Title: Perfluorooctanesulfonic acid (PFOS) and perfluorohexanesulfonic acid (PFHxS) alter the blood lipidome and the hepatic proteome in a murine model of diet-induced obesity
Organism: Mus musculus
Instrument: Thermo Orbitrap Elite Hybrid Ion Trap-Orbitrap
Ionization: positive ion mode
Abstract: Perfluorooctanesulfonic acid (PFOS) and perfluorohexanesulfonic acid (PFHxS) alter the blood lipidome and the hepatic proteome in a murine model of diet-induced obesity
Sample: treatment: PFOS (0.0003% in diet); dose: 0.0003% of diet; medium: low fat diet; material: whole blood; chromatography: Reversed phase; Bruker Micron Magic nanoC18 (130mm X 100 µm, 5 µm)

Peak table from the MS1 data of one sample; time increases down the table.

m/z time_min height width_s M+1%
457.608 25.76 9.9e2 10 -
706.320 25.76 9.0e2 21 -
513.805 25.76 7.3e2 11 -
502.814 25.80 1.5e3 11 -
690.374 25.80 1.3e3 27 38
703.843 25.80 9.3e2 15 -
684.339 25.80 7.5e2 46 104
511.327 25.80 7.5e2 9 -
666.373 25.85 1.1e4 13 59
674.887 25.85 1.1e4 15 68
672.409 25.85 9.8e3 15 63
677.364 25.85 5.8e3 13 58
673.348 25.85 2.5e3 21 80
681.861 25.85 1.8e3 27 67
437.258 25.85 1.1e3 13 74
459.239 25.85 9.9e2 19 -
444.585 25.85 9.0e2 15 -
442.933 25.85 8.6e2 12 -
701.365 25.85 7.5e2 52 96
690.876 25.99 8.1e2 49 -
816.215 25.99 7.8e2 104 -
360.032 25.99 7.3e2 18 -
695.862 26.03 1.0e3 52 127
712.889 26.03 8.4e2 34 -
725.856 26.03 8.0e2 15 81
470.946 26.07 1.1e3 13 -
464.936 26.07 1.0e3 19 88
743.193 26.07 1.0e3 31 -
685.909 26.11 1.3e4 15 75
696.900 26.11 6.7e3 15 80
694.422 26.11 6.3e3 13 64
688.386 26.11 5.1e3 16 84
699.377 26.11 3.4e3 15 67
524.827 26.11 1.7e3 12 63
533.340 26.11 1.5e3 7 -
703.874 26.11 1.5e3 23 63
473.915 26.11 1.5e3 13 -
457.608 26.11 1.3e3 24 98
443.141 26.11 1.1e3 28 -
723.378 26.11 1.1e3 23 55
472.263 26.11 8.0e2 20 -
535.818 26.11 7.7e2 13 -
451.933 26.14 2.0e3 18 89
516.314 26.14 1.4e3 12 83
714.865 26.14 9.5e2 26 -
1186.309 26.14 7.9e2 11 -
1038.272 26.14 7.6e2 14 -
695.361 26.16 1.6e3 26 -
459.260 26.18 1.4e3 19 56
367.992 26.21 7.9e2 6 -
1059.791 26.23 7.2e2 46 -
479.946 26.23 7.0e2 13 -
712.387 26.26 1.1e3 23 -
725.887 26.26 9.8e2 41 52
625.237 26.26 7.9e2 23 -
472.284 26.28 1.4e3 18 82
473.935 26.28 1.0e3 21 74
699.408 26.31 1.2e4 15 64
707.922 26.31 7.1e3 15 69
716.435 26.31 3.3e3 15 66
718.913 26.31 3.0e3 13 75
710.399 26.31 2.8e3 16 79
488.590 26.31 1.4e3 10 75
477.959 26.31 1.4e3 13 -
479.611 26.31 1.1e3 18 -
466.608 26.37 2.6e3 16 49
538.327 26.37 1.9e3 12 56
721.391 26.37 1.7e3 15 62
717.374 26.37 1.4e3 19 62
485.287 26.37 1.1e3 25 -
734.400 26.37 1.0e3 9 -
557.831 26.37 9.9e2 10 -
486.938 26.37 8.5e2 29 64
549.318 26.37 8.0e2 10 -
736.878 26.37 7.3e2 19 -
726.389 26.37 7.3e2 30 -
413.077 26.39 2.7e3 18 35
546.840 26.39 2.1e3 9 40
417.210 26.39 8.5e2 15 -
409.220 26.46 9.6e2 47 -
464.150 26.46 8.3e2 15 -
407.204 26.46 7.8e2 112 -
722.425 26.48 1.3e3 25 -
355.126 26.48 1.1e3 13 -
488.611 26.48 7.9e2 28 -
743.404 26.48 7.8e2 12 97
738.448 26.50 2.3e3 14 65
741.929 26.50 1.3e3 14 -
469.106 26.50 7.2e2 38 -
729.935 26.53 3.4e3 16 89
740.926 26.53 2.1e3 13 64
486.959 26.53 1.1e3 26 118
666.875 26.53 8.8e2 13 -
721.422 26.55 5.2e3 16 81
732.412 26.55 1.4e3 21 78
503.265 26.55 8.9e2 24 93
722.926 26.55 7.4e2 18 -
756.413 26.55 7.3e2 12 -
492.634 26.55 7.3e2 7 -
710.818 26.55 6.9e2 14 -
428.891 26.58 9.0e3 8 -
434.882 26.58 7.0e3 8 -
452.870 26.58 4.4e3 10 -
454.867 26.58 3.4e3 10 -
450.873 26.58 2.5e3 12 -
456.864 26.58 1.9e3 18 -
436.879 26.58 1.7e3 24 -
481.284 26.58 1.7e3 13 76
488.946 26.58 1.0e3 12 -
633.840 26.58 9.8e2 20 -
568.853 26.66 1.8e3 10 48
560.340 26.66 1.8e3 12 44
495.959 26.70 1.5e3 19 73
730.826 26.70 9.9e2 114 -
577.367 26.70 9.2e2 10 -
579.844 26.70 8.8e2 12 -
523.114 26.73 1.1e3 52 -
754.928 26.73 7.1e2 12 -
743.435 26.79 2.4e3 19 73
751.948 26.79 1.9e3 12 89
760.461 26.79 1.2e3 18 69
654.125 26.79 1.0e3 40 -
762.939 26.82 1.0e3 15 -
599.380 26.90 7.4e2 12 -
582.353 26.92 1.4e3 9 75
590.867 26.92 1.4e3 10 47
773.961 26.92 7.8e2 13 88
435.235 26.95 7.5e2 19 -
510.634 26.97 1.1e3 13 94
765.448 26.97 1.1e3 17 87
650.396 26.97 8.3e2 22 -
1014.018 27.00 8.4e2 18 -
516.310 27.02 8.3e2 17 48
441.072 27.12 9.4e2 15 -
1013.516 27.12 8.2e2 34 -
414.061 27.15 9.9e2 28 -
612.880 27.19 1.8e3 12 52
674.886 27.19 8.8e2 22 -
604.366 27.19 8.4e2 15 -
525.310 27.19 8.3e2 15 -
621.393 27.19 7.5e2 7 -
968.796 27.22 8.2e2 26 -
676.347 27.22 7.7e2 13 -
371.315 27.24 2.4e3 87 26
392.288 27.24 1.6e3 28 -
699.409 27.24 6.8e2 34 -
431.092 27.26 1.5e3 114 -
607.210 27.26 1.1e3 135 -
531.320 27.26 8.1e2 16 -
677.364 27.31 8.8e2 25 -
560.131 27.39 1.1e3 18 -
1261.326 27.39 8.5e2 24 -
643.407 27.39 7.3e2 15 -
1185.309 27.41 7.5e2 26 -
690.158 27.41 7.0e2 70 -
626.380 27.43 1.1e3 10 58
634.893 27.43 9.3e2 15 -
355.126 27.52 1.6e3 13 -
544.118 27.52 8.8e2 45 -
452.870 27.56 1.9e3 23 -
597.133 27.56 6.9e2 39 -
655.122 27.56 6.9e2 54 -
433.889 27.56 6.8e2 13 -
656.906 27.65 9.9e2 10 66
395.240 27.65 8.1e2 70 -
383.204 27.65 6.9e2 7 -
559.131 27.67 3.1e3 6 -
432.091 27.89 5.4e3 22 11
389.251 27.91 3.4e3 33 31
356.074 27.97 2.0e3 24 -
1187.306 27.97 1.5e3 18 -
464.150 27.97 7.1e2 39 -
606.828 28.00 1.0e3 23 -
367.269 28.00 7.3e2 25 -
816.215 28.07 9.3e2 54 -
416.052 28.11 7.4e2 48 -
527.069 28.11 7.2e2 83 -
607.330 28.11 6.9e2 42 -
385.147 28.16 1.3e3 13 -
382.044 28.16 8.1e2 28 -
1221.346 28.23 1.6e3 21 95
1185.307 28.23 1.4e3 13 113
1073.309 28.23 1.4e3 21 -
1072.307 28.23 1.3e3 15 -
1259.328 28.23 1.0e3 27 96
1040.270 28.23 8.9e2 42 -
963.252 28.23 7.9e2 42 91
889.233 28.23 6.9e2 42 -
1038.270 28.26 1.5e3 32 -
1111.289 28.26 1.3e3 23 97
1188.307 28.26 1.1e3 45 63
615.178 28.26 7.2e2 7 -
387.235 28.28 9.1e2 22 -
476.199 28.28 8.1e2 42 -
492.052 28.28 8.0e2 55 -
557.095 28.28 7.6e2 100 -
602.087 28.28 7.5e2 24 -
539.210 28.32 7.5e2 66 -
358.049 28.32 7.1e2 21 -
415.052 28.38 2.3e3 81 -
